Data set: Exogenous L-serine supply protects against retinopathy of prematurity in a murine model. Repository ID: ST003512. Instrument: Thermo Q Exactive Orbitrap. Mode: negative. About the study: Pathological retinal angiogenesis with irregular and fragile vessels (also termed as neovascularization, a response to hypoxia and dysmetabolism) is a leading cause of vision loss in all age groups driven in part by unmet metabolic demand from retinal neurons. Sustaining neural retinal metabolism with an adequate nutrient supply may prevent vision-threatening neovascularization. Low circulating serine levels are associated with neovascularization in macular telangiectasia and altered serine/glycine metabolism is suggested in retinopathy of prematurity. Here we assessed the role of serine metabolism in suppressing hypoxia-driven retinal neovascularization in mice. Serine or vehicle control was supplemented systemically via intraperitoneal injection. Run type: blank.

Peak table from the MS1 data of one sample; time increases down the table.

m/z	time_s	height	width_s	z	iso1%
133.0586	755	8.3e3	45	-	-
151.0611	755	7.0e3	19	-	-
106.0598	755	6.8e3	18	-	-
178.0608	755	6.7e3	33	-	-
110.0427	755	6.4e3	30	-	-
229.0831	755	6.3e3	8	-	-
410.1477	755	6.1e3	22	-	-
182.0457	755	6.0e3	11	-	-
158.0345	755	5.9e3	18	-	-
195.9907	755	5.1e3	22	-	-
198.9165	756	2.9e4	29	-	-
209.0290	756	2.3e4	23	-	-
228.9199	756	2.1e4	22	-	-
195.9045	756	1.8e4	63	-	-
487.1215	756	1.3e4	23	-	-
232.9011	756	1.2e4	29	-	-
224.8765	756	8.8e3	39	-	-
174.9874	756	7.0e3	23	-	-
293.1782	756	6.7e3	34	-	-
354.8714	756	6.5e3	29	-	-
313.0031	756	6.5e3	18	-	-
103.9976	756	5.3e3	64	-	-
163.0720	758	2.3e4	25	-	-
147.0294	758	8.8e3	10	-	-
223.0447	758	8.7e3	30	-	-
327.1900	758	8.3e3	15	-	-
179.0184	758	7.4e3	29	-	-
275.8710	758	7.0e3	23	-	-
87.0075	758	5.6e3	30	-	-
176.9422	759	2.5e4	5	-	-
152.9257	759	1.6e4	36	-	-
136.9607	759	1.3e4	32	-	-
158.9426	759	1.0e4	39	-	-
288.9486	759	7.8e3	20	-	-
214.8816	759	7.3e3	29	-	-
221.8959	759	6.6e3	62	-	-
174.9883	759	6.5e3	14	-	-
295.1362	759	6.2e3	21	-	-
154.0607	760	2.8e4	25	-	-
236.9091	760	1.8e4	8	-	-
246.9489	760	1.6e4	32	-	-
254.9197	760	1.5e4	5	-	-
104.0340	760	1.2e4	8	-	-
134.9717	760	6.1e3	8	-	-
318.8755	760	5.8e3	20	-	-
111.0074	760	5.7e3	7	-	-
220.1776	760	5.6e3	12	-	-
191.0558	760	5.5e3	32	-	-
337.0337	762	8.6e3	16	-	-
330.8914	763	1.2e4	25	-	-
350.8987	763	7.3e3	29	-	-
271.9237	763	5.3e3	8	-	-
272.9134	764	2.9e4	7	-	-
238.8988	764	1.3e4	29	-	-
336.8766	764	1.3e4	5	-	-
184.9843	764	1.0e4	7	-	-
276.8845	764	9.5e3	5	-	-
232.8921	764	8.1e3	29	-	-
350.8904	764	7.0e3	25	-	-
332.8799	766	1.8e4	22	-	-
334.8689	766	1.3e4	19	-	-
296.7617	766	5.9e3	12	-	-
374.8518	767	2.5e4	16	-	-
218.9123	767	1.1e4	16	-	-
88.4881	767	1.0e4	12	-	-
260.8382	767	9.6e3	15	-	-
69.9168	767	9.5e3	17	-	-
906.1109	767	7.8e3	26	-	-
409.1347	767	7.5e3	17	-	-
256.8984	767	6.2e3	20	-	-
68.0129	769	1.5e4	17	-	-
134.0404	769	1.2e4	12	-	-
117.0187	769	1.1e4	11	-	-
353.9505	769	1.1e4	20	-	-
152.0449	769	1.0e4	8	-	-
78.3524	769	1.0e4	13	-	-
100.6802	769	9.8e3	15	-	-
314.8598	769	9.5e3	15	-	-
115.5758	769	9.1e3	16	-	-
157.3106	769	8.0e3	15	-	-
84.5317	769	7.1e3	19	-	-
279.6655	769	7.0e3	23	-	-
217.9074	769	6.7e3	16	-	-
146.0539	769	6.7e3	11	-	-
83.8189	769	6.1e3	19	-	-
394.8360	769	5.3e3	5	-	-
69.9421	769	5.1e3	9	-	-
78.3839	770	1.7e4	12	-	-
213.0881	770	1.6e4	12	-	-
84.6969	770	1.5e4	7	-	-
221.8974	770	1.3e4	16	-	-
238.8783	770	1.2e4	13	-	-
146.0345	770	1.1e4	5	-	-
100.9588	770	1.0e4	16	-	-
106.0593	770	9.5e3	23	-	-
434.8250	770	8.7e3	13	-	-
629.2432	770	8.2e3	11	-	-
69.0348	770	8.2e3	13	-	-
69.8902	770	7.9e3	9	-	-
211.0725	770	7.2e3	12	-	-
82.1574	770	6.9e3	16	-	-
226.5286	770	6.2e3	19	-	-
87.2972	770	5.9e3	18	-	-
489.8301	770	5.7e3	9	-	-
185.8913	771	1.4e4	13	-	-
161.0454	771	1.4e4	15	-	-
88.4873	771	1.4e4	13	-	-
156.0553	771	1.2e4	13	-	-
472.7805	771	1.2e4	15	-	-
69.9159	771	1.0e4	12	-	-
256.8890	771	1.0e4	13	-	-
494.8010	771	9.0e3	12	-	-
100.6790	771	8.3e3	16	-	-
187.2147	771	7.8e3	12	-	-
155.0349	771	7.8e3	35	-	-
827.8066	771	7.5e3	9	-	-
187.2133	771	7.1e3	19	-	-
86.1878	771	7.1e3	15	-	-
412.8428	771	6.8e3	8	-	-
235.1691	771	6.7e3	22	-	-
135.0662	771	6.5e3	48	-	-
93.9282	771	6.1e3	11	-	-
199.0611	771	5.9e3	17	-	-
89.8160	771	5.8e3	13	-	-
83.3988	771	5.5e3	13	-	-
179.8811	773	2.5e4	15	-	-
294.8854	773	2.5e4	17	-	-
292.8938	773	2.3e4	12	-	-
456.8068	773	2.3e4	15	-	-
84.6974	773	1.4e4	16	-	-
135.0296	773	1.3e4	7	-	-
210.0771	773	1.3e4	15	-	-
96.0554	773	1.3e4	15	-	-
221.8992	773	1.2e4	9	-	-
169.0506	773	1.1e4	5	-	-
117.0190	773	1.1e4	11	-	-
462.3004	773	1.1e4	17	-	-
98.9367	773	1.1e4	16	-	-
174.8937	773	1.1e4	19	-	-
574.8699	773	1.0e4	8	-	-
154.9409	773	1.0e4	19	-	-
78.3841	773	8.5e3	35	-	-
176.0815	773	7.2e3	32	-	-
396.8240	773	6.5e3	12	-	-
121.9637	773	6.0e3	15	-	-
88.4873	773	6.0e3	37	-	-
97.2242	773	5.9e3	5	-	-
86.6288	773	5.9e3	12	-	-
82.7748	773	5.9e3	13	-	-
239.1038	773	5.7e3	28	-	-
195.9302	774	2.0e4	12	-	-
450.7899	774	1.6e4	13	-	-
276.8750	774	1.4e4	13	-	-
285.0094	774	1.3e4	17	-	-
198.9260	774	1.0e4	11	-	-
269.2474	774	9.3e3	22	-	-
78.3530	774	8.6e3	15	-	-
134.0406	774	8.4e3	23	-	-
684.1408	774	6.7e3	13	-	-
129.0906	774	5.9e3	32	-	-
283.8003	774	5.9e3	48	-	-
115.5206	774	5.2e3	15	-	-
120.9364	774	5.1e3	15	-	-
97.9630	775	2.6e4	16	-	-
314.8695	775	1.9e4	22	-	-
232.8731	775	1.9e4	16	-	-
134.9145	775	1.6e4	19	-	-
276.8410	775	1.2e4	12	-	-
78.3854	775	9.5e3	13	-	-
88.4889	775	8.8e3	19	-	-
255.8926	775	8.3e3	13	-	-
69.9162	775	7.7e3	15	-	-
81.9518	775	6.8e3	12	-	-
906.0944	775	6.7e3	9	-	-
220.1456	775	5.6e3	45	-	-
352.8314	777	2.4e4	15	-	-
152.9160	777	2.4e4	19	-	-
330.8499	777	1.4e4	16	-	-
338.8533	777	1.3e4	13	-	-
332.8364	777	1.1e4	13	-	-
282.2508	777	1.0e4	9	-	-
78.3829	777	1.0e4	16	-	-
237.8818	777	8.7e3	12	-	-
428.8169	777	7.4e3	13	-	-
113.0342	777	6.6e3	12	-	-
95.9508	777	6.5e3	5	-	-
352.8225	777	6.0e3	11	-	-
253.9131	778	1.2e4	27	-	-
174.0771	778	1.0e4	30	-	-
226.5300	778	6.3e3	18	-	-
489.8522	778	6.3e3	5	-	-
78.3848	778	6.1e3	10	-	-
238.8903	779	1.2e4	16	-	-
84.6976	779	9.5e3	8	-	-
134.0419	779	8.0e3	11	-	-
157.3129	779	7.7e3	24	-	-
198.9529	779	7.3e3	26	-	-
450.7989	779	7.2e3	15	-	-
336.8670	781	1.6e4	8	-	-
238.8997	781	1.4e4	32	-	-
274.8956	781	1.0e4	14	-	-
158.9331	781	9.3e3	22	-	-
314.8948	781	7.3e3	15	-	-
356.8509	781	6.6e3	7	-	-
274.8713	782	1.4e4	16	-	-
276.8846	782	1.3e4	6	-	-
336.8766	782	1.1e4	6	-	-
356.0399	782	1.0e4	6	-	-
271.9238	782	9.5e3	8	-	-
426.8786	782	7.2e3	16	-	-
232.8917	782	6.2e3	12	-	-
334.8625	782	5.8e3	32	-	-
313.0030	782	5.1e3	26	-	-
196.8935	783	2.5e4	23	-	-
176.9345	783	2.0e4	7	-	-
330.8910	783	1.5e4	12	-	-
154.9736	783	1.3e4	11	-	-
356.8604	783	7.7e3	21	-	-
366.9258	783	7.5e3	12	-	-
178.8829	783	7.1e3	19	-	-
160.0614	783	6.9e3	22	-	-
316.8769	783	6.1e3	39	-	-
117.0187	783	5.3e3	10	-	-
193.0716	783	5.2e3	16	-	-
228.9199	785	3.1e4	11	-	-
236.9015	785	2.7e4	22	-	-
314.8790	785	2.3e4	19	-	-
259.0213	785	2.2e4	11	-	-
259.9601	785	1.3e4	16	-	-
287.9523	785	9.9e3	11	-	-
423.1604	785	5.7e3	11	-	-
137.0455	785	5.6e3	10	-	-
210.9710	785	5.4e3	14	-	-
399.9025	785	5.3e3	16	-	-
296.8683	785	5.2e3	18	-	-
194.9450	786	2.8e4	23	-	-
216.9272	786	2.3e4	52	-	-
232.9513	786	7.2e3	8	-	-
96.9854	786	5.7e3	43	-	-
386.0322	787	1.7e4	10	-	-
262.9522	787	1.7e4	22	-	-
173.0077	787	1.5e4	15	-	-
340.9294	787	1.1e4	33	-	-
198.9820	787	1.0e4	37	-	-
149.0077	787	9.1e3	48	-	-
353.0033	787	7.0e3	7	-	-
285.0191	787	6.9e3	45	-	-
285.0394	787	6.0e3	11	-	-
357.9464	787	5.8e3	8	-	-
238.9092	787	5.3e3	29	-	-
176.9346	789	2.4e4	21	-	-
259.9695	789	2.1e4	16	-	-
140.9815	789	1.9e4	10	-	-
209.0290	789	1.6e4	27	-	-
237.9875	789	1.5e4	14	-	-
297.9543	789	1.3e4	14	-	-
156.9349	789	1.3e4	29	-	-
131.0811	789	1.3e4	11	-	-
174.0871	789	9.9e3	10	-	-
176.9498	789	6.2e3	45	-	-
379.9284	789	5.4e3	5	-	-
239.9699	789	5.0e3	21	-	-
295.9654	790	2.5e4	19	-	-
118.9973	790	1.5e4	37	-	-
331.9001	790	7.9e3	28	-	-
319.9363	790	5.3e3	15	-	-
94.9959	792	2.0e4	15	-	-
313.8895	792	1.1e4	21	-	-
246.9489	792	1.0e4	50	-	-
348.9109	792	8.8e3	29	-	-
184.9843	792	7.7e3	25	-	-
203.0925	792	6.6e3	21	-	-
294.7641	792	5.1e3	26	-	-
165.0390	793	3.0e4	55	-	-
80.9639	793	2.5e4	16	-	-
175.9451	793	1.8e4	40	-	-
336.8863	793	5.2e3	32	-	-
298.8762	793	5.2e3	44	-	-
203.0548	794	6.3e3	14	-	-
219.0498	794	5.1e3	22	-	-
176.9424	796	1.3e4	28	-	-
136.9607	796	7.1e3	40	-	-
114.9003	796	6.8e3	68	-	-
261.0718	796	6.6e3	14	-	-
146.0539	796	6.6e3	14	-	-
88.0391	796	5.3e3	26	-	-
235.9121	797	2.2e4	40	-	-
163.0720	797	1.9e4	33	-	-
254.9199	797	1.2e4	25	-	-
258.9490	797	1.1e4	43	-	-
372.8566	797	8.6e3	22	-	-
408.8777	797	6.5e3	26	-	-
227.0046	797	6.1e3	56	-	-
513.1641	798	2.8e4	72	-	-
471.1171	798	1.5e4	72	-	-
236.9093	798	1.2e4	39	-	-
299.1477	798	9.8e3	44	-	-
213.0108	798	5.4e3	19	-	-
154.0608	800	2.3e4	62	-	-
425.0797	800	1.7e4	11	-	-
253.9227	800	1.6e4	40	1	22
294.8794	800	1.6e4	36	-	-
189.0390	800	1.5e4	16	-	-
132.0288	800	7.3e3	52	-	-
563.1098	800	7.3e3	80	-	-
179.0183	800	6.3e3	25	-	-
146.0444	801	1.4e4	65	-	-
163.0234	801	7.6e3	47	-	-
337.1832	801	6.5e3	37	-	-
276.8941	804	1.7e4	44	-	-
118.9919	804	8.0e3	45	-	-
132.8665	804	7.6e3	102	-	-
193.0341	804	6.8e3	50	-	-
134.8635	804	5.8e3	36	-	-
338.8862	804	5.3e3	67	-	-
390.8675	805	1.0e4	34	-	-
95.9748	805	7.7e3	44	-	-
314.8871	807	9.2e3	32	-	-
514.1668	807	9.0e3	34	-	-
177.0391	807	5.7e3	76	-	-
293.1783	807	5.6e3	32	-	-
190.0344	807	5.1e3	32	-	-
156.9428	808	1.7e4	11	-	-
172.0502	808	5.9e3	23	-	-
147.0550	808	5.2e3	14	-	-
175.0234	809	2.3e4	17	-	-
500.1506	809	7.6e3	45	-	-
577.1257	809	6.6e3	79	-	-
205.0341	811	1.6e4	23	-	-
192.9183	811	1.2e4	120	-	-
230.9033	811	8.7e3	69	-	-
341.2054	811	6.8e3	33	-	-
591.1416	811	5.1e3	56	-	-
256.8946	812	1.6e4	152	-	-
274.9052	812	1.5e4	92	-	-
236.9202	812	1.3e4	116	-	-
267.0711	812	1.2e4	80	-	-
214.9382	812	9.8e3	156	-	-
376.8531	812	5.3e3	12	-	-
94.9629	814	1.9e4	12	-	-
158.9427	814	8.7e3	95	-	-
345.1292	814	6.1e3	44	-	-
309.1520	814	6.1e3	76	-	-
196.0530	814	5.5e3	194	-	-
107.0238	815	2.4e4	6	-	-
187.0613	815	2.0e4	11	-	-
202.0721	815	1.9e4	40	-	-
161.0455	815	1.8e4	11	-	-
116.0241	815	1.7e4	7	-	-
185.0819	815	1.3e4	6	-	-
188.0565	815	1.3e4	39	-	-
152.9257	815	1.3e4	105	-	-
106.0594	815	1.1e4	15	-	-
241.0832	815	6.5e3	18	-	-
164.0645	815	5.9e3	36	-	-
187.0724	815	5.6e3	37	-	-
140.0452	815	5.6e3	39	-	-
159.0299	815	5.5e3	25	-	-
419.0874	816	1.7e4	44	-	-
500.1513	816	7.1e3	28	-	-
327.1896	816	6.8e3	73	-	-
396.8640	816	6.2e3	105	-	-
305.0676	818	2.7e4	11	2	35
191.0659	818	6.6e3	30	-	-
136.9899	818	5.6e3	40	-	-
80.9639	819	2.7e4	23	-	-
633.1254	819	2.2e4	10	-	-
166.9738	819	1.1e4	8	-	-
116.9816	819	1.1e4	37	-	-
655.1071	819	9.7e3	8	-	-
244.9512	819	6.4e3	6	-	-
294.9923	819	6.1e3	33	-	-
156.9428	821	2.0e4	8	-	-
173.0078	821	1.5e4	15	-	-
147.0283	821	1.5e4	15	-	-
161.0457	821	1.3e4	8	-	-
87.0075	821	9.8e3	44	-	-
108.0190	822	2.2e4	22	-	-
166.0608	822	9.6e3	33	-	-
99.0187	822	6.7e3	39	-	-
335.9010	822	5.3e3	76	-	-
193.0226	825	9.2e3	44	-	-
156.9428	826	2.5e4	7	-	-
118.9502	826	6.6e3	54	-	-
127.0499	826	5.4e3	51	-	-
182.0460	826	5.2e3	14	-	-
112.0390	827	5.1e3	77	-	-
442.0159	829	2.6e4	19	-	-
94.9623	829	2.6e4	19	-	-
106.0197	829	8.2e3	23	-	-
258.9023	829	7.0e3	139	-	-
76.9564	829	6.6e3	50	-	-
117.0180	830	1.6e4	15	-	-
161.0455	830	1.1e4	5	-	-
241.0584	830	1.1e4	25	-	-
221.0590	830	7.5e3	11	-	-
112.9842	830	5.4e3	28	-	-
100.0391	832	5.4e3	76	-	-
172.9150	834	1.5e4	18	-	-
210.9303	834	8.2e3	65	-	-
